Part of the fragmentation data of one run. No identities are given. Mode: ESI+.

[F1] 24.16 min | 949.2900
```text
311.361 | 31
530.618 | 27
592.588 | 35
615.170 | 31
651.531 | 67
709.514 | 95
710.573 | 76
815.824 | 40
816.826 | 484
817.862 | 1000
819.675 | 27
835.122 | 39
837.753 | 277
838.815 | 76
859.674 | 48
863.913 | 87
885.429 | 33
888.769 | 57
889.809 | 101
890.773 | 129
891.843 | 31
895.894 | 32
912.862 | 26
919.299 | 54
921.574 | 45
931.094 | 173
931.951 | 108
932.774 | 39
```

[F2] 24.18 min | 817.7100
```text
184.067 | 1000
185.054 | 271
186.022 | 98
799.839 | 300
```

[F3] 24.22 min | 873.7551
```text
185.095 | 35
534.529 | 41
556.589 | 43
557.510 | 43
571.512 | 35
590.507 | 54
599.660 | 53
600.630 | 52
633.973 | 36
635.415 | 354
690.304 | 318
705.608 | 52
749.744 | 85
813.707 | 91
814.696 | 205
815.680 | 229
827.336 | 36
828.600 | 42
837.840 | 449
838.785 | 264
839.892 | 73
843.756 | 50
844.906 | 186
855.135 | 163
855.848 | 452
856.646 | 347
864.671 | 69
873.762 | 1000
```

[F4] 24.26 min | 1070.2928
```text
237.047 | 1000
267.054 | 44
281.058 | 66
285.087 | 26
299.051 | 36
311.087 | 184
325.042 | 26
341.000 | 67
355.073 | 228
371.125 | 105
385.075 | 85
429.126 | 171
445.115 | 96
459.136 | 86
503.069 | 101
519.139 | 56
533.268 | 64
577.220 | 28
607.222 | 104
681.194 | 53
755.231 | 60
1010.912 | 38
1011.928 | 26
1036.831 | 36
1037.481 | 66
1038.561 | 20
1051.882 | 48
1053.025 | 25
```

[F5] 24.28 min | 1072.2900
```text
149.045 | 34
163.061 | 36
207.069 | 27
221.085 | 27
223.065 | 71
225.044 | 26
237.080 | 1000
238.081 | 223
239.077 | 159
281.052 | 42
299.062 | 28
311.099 | 48
341.017 | 21
355.071 | 46
356.071 | 25
357.067 | 23
```

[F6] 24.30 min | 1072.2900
```text
237.061 | 1000
238.087 | 258
239.020 | 163
266.925 | 55
281.037 | 69
311.058 | 174
312.108 | 58
313.156 | 75
341.081 | 72
355.032 | 213
356.080 | 89
357.048 | 75
371.081 | 82
385.083 | 64
429.101 | 95
431.073 | 66
445.188 | 58
459.109 | 58
503.160 | 71
504.047 | 54
505.181 | 39
519.201 | 41
533.217 | 42
609.294 | 63
683.287 | 48
1039.323 | 185
1040.272 | 48
1053.964 | 47
```

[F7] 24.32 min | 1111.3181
```text
693.356 | 84
815.858 | 134
837.743 | 283
838.750 | 302
839.911 | 177
855.745 | 130
859.843 | 107
913.919 | 100
926.890 | 97
929.864 | 87
937.520 | 121
982.565 | 85
1024.002 | 85
1026.876 | 187
1027.838 | 331
1038.040 | 151
1049.955 | 199
1051.396 | 94
1052.229 | 526
1052.948 | 531
1053.983 | 287
1067.971 | 149
1068.904 | 107
1075.037 | 429
1075.907 | 192
1076.851 | 296
1094.021 | 1000
1094.973 | 463
```

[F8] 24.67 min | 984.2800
```text
267.084 | 104
281.097 | 601
282.079 | 289
283.059 | 499
284.118 | 142
285.044 | 113
299.062 | 175
300.035 | 111
301.050 | 138
341.052 | 184
342.092 | 171
343.123 | 218
355.095 | 355
356.114 | 337
357.109 | 382
358.142 | 136
359.155 | 139
429.106 | 396
430.190 | 497
431.113 | 1000
432.125 | 375
433.173 | 278
503.127 | 234
504.132 | 345
505.156 | 798
506.191 | 376
507.196 | 323
967.438 | 153
```

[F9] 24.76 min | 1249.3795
```text
96.899 | 42
121.119 | 47
133.090 | 47
135.116 | 46
207.070 | 50
210.010 | 42
223.064 | 111
225.044 | 58
237.080 | 1000
238.080 | 163
239.077 | 109
311.097 | 75
326.967 | 44
362.088 | 53
390.022 | 56
470.863 | 40
470.919 | 48
499.993 | 47
531.258 | 62
665.174 | 42
687.044 | 43
886.538 | 48
898.358 | 59
1099.970 | 51
1100.134 | 43
1146.083 | 53
```

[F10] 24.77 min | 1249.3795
```text
124.974 | 36
137.906 | 26
145.881 | 28
149.045 | 56
171.875 | 34
207.067 | 41
221.085 | 34
223.064 | 125
225.043 | 36
228.076 | 29
234.882 | 29
237.080 | 1000
238.081 | 166
274.021 | 24
311.097 | 50
337.369 | 37
344.777 | 29
346.783 | 33
389.809 | 39
405.765 | 27
427.728 | 31
478.490 | 33
511.262 | 25
568.635 | 28
838.456 | 26
1112.551 | 37
```

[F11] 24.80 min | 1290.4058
```text
311.028 | 641
416.390 | 515
803.770 | 365
851.887 | 475
852.657 | 829
885.104 | 552
906.179 | 605
984.812 | 343
990.021 | 761
1037.685 | 475
1062.776 | 432
1069.198 | 751
1073.850 | 722
1105.280 | 361
1108.631 | 482
1138.111 | 421
1160.940 | 575
1190.933 | 541
1206.156 | 499
1206.914 | 460
1210.062 | 444
1228.512 | 381
1230.612 | 323
1234.985 | 513
1259.076 | 388
1263.264 | 362
1273.190 | 1000
1274.032 | 462
```

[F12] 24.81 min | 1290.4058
```text
604.290 | 1000
605.930 | 506
644.453 | 892
725.607 | 339
745.695 | 251
865.902 | 321
886.675 | 392
941.850 | 413
968.950 | 301
1033.519 | 425
1057.933 | 257
1131.106 | 238
1131.759 | 707
1169.954 | 742
1177.019 | 569
1202.116 | 781
1205.416 | 963
1210.840 | 577
1227.027 | 590
1230.223 | 916
1231.280 | 335
1237.864 | 694
1238.961 | 745
1240.178 | 260
1241.340 | 400
1246.354 | 348
1248.907 | 974
1272.672 | 586
```

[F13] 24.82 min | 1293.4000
```text
400.179 | 410
477.422 | 205
576.500 | 193
708.121 | 447
869.789 | 193
881.161 | 254
909.931 | 280
1011.522 | 222
1023.962 | 225
1061.705 | 300
1065.202 | 191
1079.782 | 370
1099.862 | 213
1104.921 | 227
1192.187 | 417
1194.832 | 586
1208.937 | 346
1230.230 | 453
1234.196 | 287
1236.836 | 210
1243.959 | 475
1248.469 | 601
1249.991 | 400
1257.333 | 223
1261.867 | 420
1263.920 | 735
1274.984 | 1000
1275.967 | 475
```

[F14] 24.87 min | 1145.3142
```text
237.131 | 1000
239.224 | 259
311.082 | 241
355.111 | 138
356.077 | 178
358.258 | 134
386.937 | 157
431.241 | 361
459.115 | 203
506.099 | 124
533.135 | 129
607.297 | 178
654.119 | 131
669.444 | 170
683.687 | 132
816.637 | 127
866.791 | 157
891.304 | 151
892.171 | 152
987.912 | 175
1073.645 | 214
1087.047 | 210
1088.108 | 130
1092.714 | 137
1094.014 | 151
1103.010 | 158
1111.639 | 134
1129.040 | 318
```

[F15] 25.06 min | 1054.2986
```text
147.066 | 198
149.045 | 846
167.056 | 117
207.033 | 104
221.085 | 930
222.085 | 238
225.043 | 534
226.044 | 110
239.095 | 354
267.001 | 118
281.052 | 770
282.052 | 291
285.010 | 370
286.011 | 117
299.062 | 709
300.064 | 246
341.019 | 608
342.019 | 240
344.977 | 155
355.071 | 1000
356.071 | 440
359.029 | 471
360.030 | 204
400.986 | 126
401.986 | 98
415.037 | 297
416.037 | 203
429.089 | 126
```

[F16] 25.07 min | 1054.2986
```text
147.066 | 137
149.045 | 616
167.055 | 84
207.033 | 120
209.012 | 39
221.085 | 799
225.044 | 487
239.095 | 288
267.000 | 166
281.052 | 765
283.030 | 21
285.010 | 383
295.103 | 40
299.063 | 619
324.986 | 32
326.967 | 108
341.019 | 559
344.977 | 134
355.071 | 1000
359.029 | 530
400.986 | 193
415.038 | 379
418.996 | 77
429.091 | 128
460.951 | 37
475.001 | 59
```

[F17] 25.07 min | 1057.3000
```text
147.066 | 141
149.045 | 867
150.044 | 168
221.085 | 1000
222.085 | 289
223.082 | 199
225.044 | 479
226.044 | 197
239.095 | 426
240.095 | 148
281.052 | 766
282.051 | 422
283.049 | 227
285.010 | 312
286.011 | 194
299.063 | 628
300.063 | 349
301.059 | 198
341.019 | 421
342.019 | 261
343.016 | 189
355.071 | 661
356.072 | 523
357.068 | 439
359.030 | 399
360.030 | 308
361.028 | 220
415.038 | 209
```

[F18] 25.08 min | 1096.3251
```text
407.183 | 275
479.380 | 750
513.341 | 404
516.553 | 215
680.499 | 242
707.451 | 216
712.268 | 337
756.661 | 333
769.235 | 218
785.672 | 562
789.759 | 234
809.930 | 322
827.937 | 423
835.136 | 352
867.959 | 261
960.582 | 227
966.596 | 721
969.434 | 500
979.724 | 260
1007.174 | 231
1015.009 | 438
1037.000 | 934
1053.156 | 691
1059.614 | 391
1075.198 | 395
1075.854 | 314
1079.316 | 402
1080.120 | 1000
```

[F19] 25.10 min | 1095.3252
```text
402.273 | 190
468.504 | 277
711.245 | 344
717.678 | 241
769.652 | 272
808.899 | 130
813.197 | 251
837.537 | 347
862.863 | 288
878.462 | 284
898.128 | 132
937.042 | 882
953.889 | 243
966.887 | 204
1008.109 | 688
1009.121 | 203
1036.086 | 771
1036.800 | 140
1038.043 | 86
1039.669 | 160
1048.051 | 256
1048.805 | 515
1059.564 | 306
1074.939 | 1000
1075.874 | 828
1078.204 | 840
1078.892 | 265
1081.047 | 432
```

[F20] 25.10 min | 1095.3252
```text
309.340 | 286
698.386 | 249
753.045 | 163
785.626 | 136
794.957 | 281
800.373 | 154
805.787 | 176
813.814 | 202
815.496 | 259
821.553 | 156
825.454 | 348
925.698 | 289
961.872 | 478
983.797 | 166
1004.716 | 386
1010.869 | 198
1033.089 | 310
1034.137 | 233
1035.053 | 232
1035.707 | 323
1037.503 | 223
1038.211 | 374
1053.722 | 159
1061.539 | 249
1075.205 | 142
1075.970 | 364
1077.899 | 1000
1078.958 | 604
```

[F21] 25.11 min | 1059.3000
```text
149.045 | 1000
151.042 | 302
221.085 | 955
222.085 | 468
223.081 | 464
225.043 | 620
226.043 | 245
227.040 | 265
239.095 | 338
281.052 | 634
282.052 | 461
283.049 | 570
285.010 | 344
287.008 | 286
299.062 | 564
300.063 | 395
301.060 | 489
341.019 | 323
342.019 | 271
343.017 | 415
355.071 | 558
356.072 | 557
357.069 | 805
358.069 | 383
359.032 | 308
360.031 | 253
361.027 | 401
417.036 | 212
```

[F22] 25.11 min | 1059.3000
```text
267.000 | 142
267.942 | 130
268.967 | 139
281.023 | 374
282.022 | 231
283.050 | 344
284.025 | 171
284.988 | 127
298.943 | 158
342.095 | 109
343.006 | 165
355.065 | 812
356.068 | 695
357.062 | 1000
358.054 | 588
359.040 | 264
429.056 | 249
430.103 | 346
431.063 | 558
432.091 | 363
433.154 | 192
503.044 | 146
504.126 | 203
505.101 | 399
506.090 | 397
507.085 | 224
508.156 | 119
1042.152 | 296
```

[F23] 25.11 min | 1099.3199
```text
377.370 | 247
505.449 | 200
556.215 | 237
705.590 | 210
726.862 | 192
813.951 | 314
846.676 | 203
894.959 | 410
913.279 | 213
925.123 | 171
943.978 | 167
969.713 | 188
980.097 | 184
998.033 | 558
1013.774 | 262
1025.960 | 198
1039.979 | 677
1040.882 | 373
1041.543 | 265
1058.793 | 221
1063.807 | 465
1064.540 | 231
1068.698 | 280
1074.947 | 299
1075.895 | 272
1080.162 | 458
1081.200 | 1000
1082.142 | 784
```

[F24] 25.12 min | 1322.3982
```text
99.122 | 21
125.066 | 22
163.062 | 39
171.068 | 24
207.070 | 47
223.064 | 102
225.043 | 48
237.080 | 1000
238.080 | 185
245.011 | 24
274.080 | 23
277.921 | 27
282.334 | 28
299.061 | 33
311.096 | 40
536.663 | 37
602.640 | 29
646.378 | 25
698.365 | 29
1246.147 | 28
```

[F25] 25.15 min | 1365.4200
```text
537.478 | 333
541.465 | 679
661.304 | 670
765.590 | 296
819.470 | 467
830.795 | 387
865.896 | 307
881.938 | 347
911.462 | 371
992.548 | 294
1003.028 | 826
1053.867 | 299
1067.055 | 443
1112.550 | 347
1179.051 | 462
1221.307 | 355
1233.347 | 455
1251.881 | 783
1280.587 | 542
1304.659 | 483
1305.328 | 929
1306.174 | 527
1307.773 | 723
1311.573 | 569
1321.179 | 286
1329.854 | 773
1347.366 | 1000
1348.029 | 287
```

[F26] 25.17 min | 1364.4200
```text
469.197 | 258
788.486 | 771
870.695 | 457
874.646 | 363
886.964 | 368
896.190 | 264
896.868 | 280
962.917 | 494
1047.719 | 435
1074.138 | 464
1088.966 | 295
1091.218 | 416
1146.261 | 594
1177.218 | 418
1228.067 | 277
1249.816 | 455
1276.599 | 522
1279.801 | 387
1302.473 | 253
1310.466 | 236
1315.478 | 297
1320.319 | 221
1321.236 | 603
1322.563 | 892
1332.895 | 429
1346.429 | 879
1347.113 | 1000
1348.350 | 327
```

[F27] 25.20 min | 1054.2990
```text
147.066 | 124
149.045 | 533
167.056 | 92
184.074 | 26
207.033 | 131
209.012 | 40
221.085 | 742
225.044 | 486
239.096 | 277
267.000 | 132
281.052 | 758
283.032 | 31
285.010 | 389
295.104 | 45
299.063 | 641
324.984 | 25
326.967 | 89
341.019 | 516
344.977 | 154
355.071 | 1000
359.030 | 477
400.986 | 172
415.038 | 316
418.997 | 60
429.089 | 122
460.953 | 43
475.005 | 43
489.053 | 36
```

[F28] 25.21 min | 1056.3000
```text
147.066 | 252
149.045 | 829
207.030 | 110
221.085 | 1000
222.085 | 156
225.044 | 502
226.043 | 132
239.096 | 363
266.998 | 125
281.052 | 771
282.053 | 240
283.048 | 151
285.011 | 355
286.011 | 172
299.063 | 634
300.064 | 235
301.058 | 166
341.020 | 507
342.021 | 250
344.977 | 176
355.071 | 961
356.072 | 337
357.070 | 456
359.029 | 427
360.028 | 173
361.022 | 152
415.038 | 180
429.090 | 108
```

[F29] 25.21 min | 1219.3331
```text
95.944 | 39
111.896 | 33
149.045 | 71
191.840 | 48
221.084 | 47
223.065 | 105
237.080 | 1000
238.081 | 233
239.078 | 160
272.699 | 43
281.052 | 67
302.119 | 43
335.804 | 46
351.254 | 42
360.824 | 42
368.787 | 42
454.382 | 41
535.579 | 41
619.472 | 45
713.926 | 49
753.304 | 56
1135.165 | 41
1140.764 | 49
```

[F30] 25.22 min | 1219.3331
```text
281.076 | 361
312.194 | 262
341.003 | 491
342.018 | 212
343.084 | 329
355.150 | 702
356.127 | 285
371.135 | 382
372.131 | 222
385.242 | 389
429.156 | 993
430.189 | 426
431.134 | 549
445.216 | 360
459.136 | 439
503.188 | 248
504.207 | 383
609.279 | 258
683.197 | 163
829.216 | 227
830.309 | 170
905.400 | 173
921.567 | 179
1082.118 | 164
1171.156 | 229
1187.298 | 1000
1188.472 | 302
1202.269 | 512
```

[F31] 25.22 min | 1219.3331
```text
281.096 | 337
311.099 | 543
324.984 | 201
341.015 | 318
342.151 | 167
355.113 | 1000
356.235 | 276
371.095 | 462
372.439 | 178
385.279 | 263
429.113 | 949
430.250 | 669
445.179 | 349
459.265 | 172
503.134 | 674
504.174 | 830
533.280 | 326
607.198 | 310
652.080 | 210
681.188 | 191
682.356 | 456
756.395 | 208
830.343 | 229
890.420 | 190
1159.202 | 178
1169.647 | 195
1186.421 | 836
1201.003 | 326
```

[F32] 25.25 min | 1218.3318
```text
267.036 | 101
281.093 | 265
299.022 | 89
311.057 | 665
341.028 | 361
355.084 | 838
359.059 | 98
371.183 | 309
385.159 | 272
429.058 | 1000
445.122 | 215
459.234 | 170
503.124 | 462
519.229 | 82
533.202 | 182
607.265 | 369
681.289 | 194
755.369 | 174
829.319 | 108
961.979 | 95
963.387 | 120
1158.355 | 88
1159.459 | 87
1181.998 | 98
1185.379 | 700
1186.300 | 155
1200.017 | 175
1200.704 | 118
```

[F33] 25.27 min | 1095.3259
```text
792.764 | 94
814.727 | 133
815.573 | 99
835.582 | 94
895.989 | 147
907.625 | 101
910.206 | 95
973.890 | 110
991.169 | 101
1007.957 | 132
1010.138 | 119
1022.174 | 124
1031.916 | 107
1033.060 | 199
1034.076 | 104
1034.995 | 191
1035.842 | 726
1036.847 | 159
1049.137 | 109
1049.952 | 94
1050.966 | 149
1059.319 | 334
1069.002 | 112
1074.870 | 144
1076.274 | 188
1077.207 | 739
1078.102 | 1000
1078.976 | 104
```

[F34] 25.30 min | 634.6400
```text
252.270 | 102
253.273 | 128
254.277 | 37
264.270 | 791
265.273 | 1000
266.279 | 273
282.280 | 203
283.284 | 236
284.286 | 65
368.390 | 115
369.394 | 30
615.629 | 23
616.640 | 208
634.646 | 55
```

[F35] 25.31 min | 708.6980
```text
227.225 | 40
311.315 | 30
399.432 | 26
409.342 | 69
411.408 | 93
450.320 | 39
452.322 | 49
493.318 | 27
519.837 | 32
523.573 | 64
535.564 | 26
549.542 | 34
559.247 | 27
577.401 | 49
623.633 | 26
632.661 | 619
633.362 | 27
648.574 | 79
650.574 | 1000
651.392 | 33
652.560 | 59
663.488 | 306
665.366 | 28
672.565 | 27
673.687 | 53
689.688 | 64
690.678 | 599
691.499 | 270
```

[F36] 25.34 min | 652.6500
```text
95.085 | 48
109.102 | 43
123.040 | 22
133.087 | 82
184.074 | 35
194.038 | 21
264.267 | 20
265.273 | 35
266.285 | 56
268.301 | 34
280.300 | 141
282.278 | 33
283.264 | 143
284.260 | 30
284.296 | 56
297.280 | 652
298.311 | 240
300.290 | 27
301.291 | 23
311.295 | 737
316.320 | 46
325.311 | 49
352.769 | 21
354.373 | 101
356.348 | 23
368.390 | 42
616.639 | 39
634.650 | 1000
```

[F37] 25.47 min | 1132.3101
```text
147.066 | 154
149.045 | 925
151.042 | 155
207.033 | 240
221.085 | 1000
222.085 | 272
223.082 | 220
225.044 | 652
226.043 | 222
239.096 | 393
281.052 | 619
282.053 | 338
283.049 | 268
285.010 | 322
287.007 | 158
299.062 | 513
300.063 | 256
301.060 | 333
341.019 | 418
342.020 | 324
343.015 | 345
355.071 | 584
356.071 | 477
357.069 | 527
358.072 | 150
359.030 | 332
360.029 | 255
361.028 | 442
```

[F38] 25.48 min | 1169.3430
```text
506.424 | 279
549.470 | 248
754.473 | 492
850.406 | 284
872.363 | 303
922.655 | 217
940.590 | 175
1038.254 | 451
1072.479 | 799
1085.365 | 797
1108.035 | 150
1111.249 | 465
1112.218 | 1000
1135.106 | 710
1151.785 | 345
```

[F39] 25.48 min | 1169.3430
```text
351.276 | 196
511.239 | 171
524.241 | 186
687.256 | 217
724.256 | 264
760.233 | 92
800.935 | 88
801.711 | 96
821.777 | 116
837.789 | 78
845.679 | 256
888.848 | 109
911.724 | 166
913.910 | 154
924.894 | 86
935.820 | 166
937.235 | 103
971.093 | 89
1034.932 | 85
1041.772 | 361
1053.269 | 179
1079.190 | 232
1085.320 | 181
1087.057 | 74
1111.372 | 194
1120.923 | 219
1151.080 | 1000
1152.122 | 308
```

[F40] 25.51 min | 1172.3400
```text
622.276 | 288
754.941 | 348
777.547 | 142
782.200 | 343
875.702 | 365
921.529 | 350
952.056 | 422
968.978 | 331
998.024 | 157
1066.291 | 140
1088.028 | 355
1113.806 | 1000
1123.014 | 136
1150.112 | 631
1153.952 | 207
1154.972 | 288
```

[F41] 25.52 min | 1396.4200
```text
829.284 | 22
977.298 | 21
1051.297 | 51
1125.255 | 116
1345.499 | 61
1346.661 | 319
1347.356 | 1000
```

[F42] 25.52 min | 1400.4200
```text
1054.612 | 23
1055.453 | 22
1127.465 | 35
1128.546 | 37
1129.459 | 76
1349.511 | 73
1350.640 | 362
1351.444 | 1000
```

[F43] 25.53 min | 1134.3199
```text
149.045 | 762
151.042 | 357
221.085 | 1000
222.086 | 411
223.081 | 496
225.043 | 571
226.045 | 379
227.039 | 269
240.096 | 270
281.050 | 557
282.053 | 444
283.047 | 663
286.010 | 288
287.008 | 270
299.061 | 396
300.059 | 266
301.059 | 541
341.020 | 446
342.017 | 361
343.016 | 442
344.016 | 277
355.070 | 262
356.073 | 471
357.069 | 870
358.066 | 387
360.029 | 346
361.028 | 506
362.027 | 258
```

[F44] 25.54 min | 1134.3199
```text
268.910 | 23
281.021 | 35
282.069 | 28
283.021 | 40
340.984 | 29
342.066 | 25
343.021 | 39
344.173 | 29
345.077 | 20
355.147 | 89
356.075 | 90
357.058 | 175
358.025 | 73
358.956 | 53
360.110 | 23
361.088 | 22
429.082 | 72
430.078 | 95
431.096 | 173
432.098 | 120
433.049 | 106
434.062 | 29
505.157 | 40
506.129 | 31
507.067 | 20
1116.506 | 40
1117.396 | 34
1134.313 | 1000
```

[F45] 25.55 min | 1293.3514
```text
149.045 | 56
159.917 | 29
221.084 | 51
223.064 | 102
225.044 | 49
237.080 | 1000
238.081 | 159
239.076 | 82
264.931 | 34
311.100 | 64
341.022 | 43
343.147 | 29
347.382 | 36
507.976 | 38
509.448 | 38
602.206 | 37
627.484 | 32
717.261 | 34
764.127 | 37
768.304 | 35
1210.094 | 37
1262.799 | 35
```

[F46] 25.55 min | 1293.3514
```text
281.114 | 374
311.159 | 379
312.167 | 216
341.062 | 284
343.022 | 155
355.115 | 660
356.039 | 392
357.147 | 155
372.131 | 213
385.212 | 312
429.165 | 688
430.139 | 641
431.172 | 212
445.154 | 239
446.249 | 143
503.175 | 250
504.215 | 474
505.175 | 162
533.343 | 294
607.265 | 177
682.365 | 216
683.277 | 235
757.258 | 154
905.353 | 178
1260.301 | 243
1261.348 | 1000
1262.590 | 229
1275.995 | 267
```

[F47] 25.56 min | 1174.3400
```text
313.095 | 139
465.435 | 184
565.411 | 147
648.365 | 148
656.577 | 389
657.728 | 212
665.423 | 148
805.620 | 222
829.542 | 149
837.679 | 302
857.124 | 163
898.047 | 280
928.846 | 162
950.109 | 375
954.953 | 271
985.379 | 132
987.704 | 225
1041.774 | 215
1058.464 | 215
1100.243 | 165
1114.038 | 1000
1114.939 | 399
1116.615 | 165
1133.761 | 188
1136.006 | 417
1150.757 | 129
1155.702 | 163
1156.358 | 758
```

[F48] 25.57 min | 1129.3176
```text
147.066 | 143
149.045 | 834
207.032 | 187
221.085 | 1000
222.085 | 140
225.044 | 658
239.096 | 299
266.999 | 136
281.052 | 609
282.052 | 164
283.049 | 137
285.011 | 375
299.063 | 575
300.065 | 131
341.019 | 561
342.019 | 164
343.017 | 157
344.977 | 154
355.071 | 872
356.072 | 316
357.070 | 311
359.030 | 603
360.029 | 232
361.028 | 145
400.987 | 168
415.039 | 204
416.039 | 127
429.090 | 141
```

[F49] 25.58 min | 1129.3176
```text
147.066 | 151
149.045 | 825
167.055 | 110
207.034 | 134
221.085 | 1000
222.085 | 181
225.043 | 696
226.043 | 100
239.095 | 326
266.999 | 173
281.052 | 729
282.052 | 224
285.010 | 385
299.062 | 667
300.063 | 176
326.967 | 98
341.019 | 646
342.019 | 227
344.978 | 158
355.071 | 876
356.071 | 449
359.030 | 587
360.029 | 236
400.986 | 152
401.985 | 92
415.037 | 224
416.039 | 123
429.087 | 153
```

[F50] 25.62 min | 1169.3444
```text
751.443 | 146
783.881 | 121
801.554 | 160
821.792 | 147
834.866 | 157
865.477 | 180
880.937 | 146
887.859 | 237
905.709 | 141
912.933 | 147
913.562 | 146
934.608 | 157
937.718 | 150
962.231 | 191
983.028 | 240
1035.167 | 173
1037.271 | 126
1081.220 | 146
1109.021 | 263
1110.809 | 212
1112.465 | 135
1120.149 | 155
1123.167 | 200
1133.198 | 117
1134.130 | 186
1139.836 | 276
1151.029 | 1000
1152.064 | 478
```

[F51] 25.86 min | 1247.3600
```text
263.270 | 143
310.238 | 221
463.239 | 424
781.728 | 393
797.756 | 247
834.905 | 464
973.863 | 336
987.200 | 890
1017.080 | 193
1073.225 | 225
1147.890 | 152
1160.553 | 481
1162.317 | 413
1175.403 | 465
1186.626 | 431
1187.610 | 173
1190.328 | 852
1202.031 | 312
1203.242 | 352
1204.103 | 185
1207.533 | 313
1208.216 | 334
1208.871 | 253
1212.266 | 347
1213.095 | 225
1214.101 | 154
1229.357 | 941
1230.183 | 1000
```

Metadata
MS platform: LTQ Velos ETD
Method: LC-MS/MS lipidomics, positive mode
Run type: pooled QC
Title: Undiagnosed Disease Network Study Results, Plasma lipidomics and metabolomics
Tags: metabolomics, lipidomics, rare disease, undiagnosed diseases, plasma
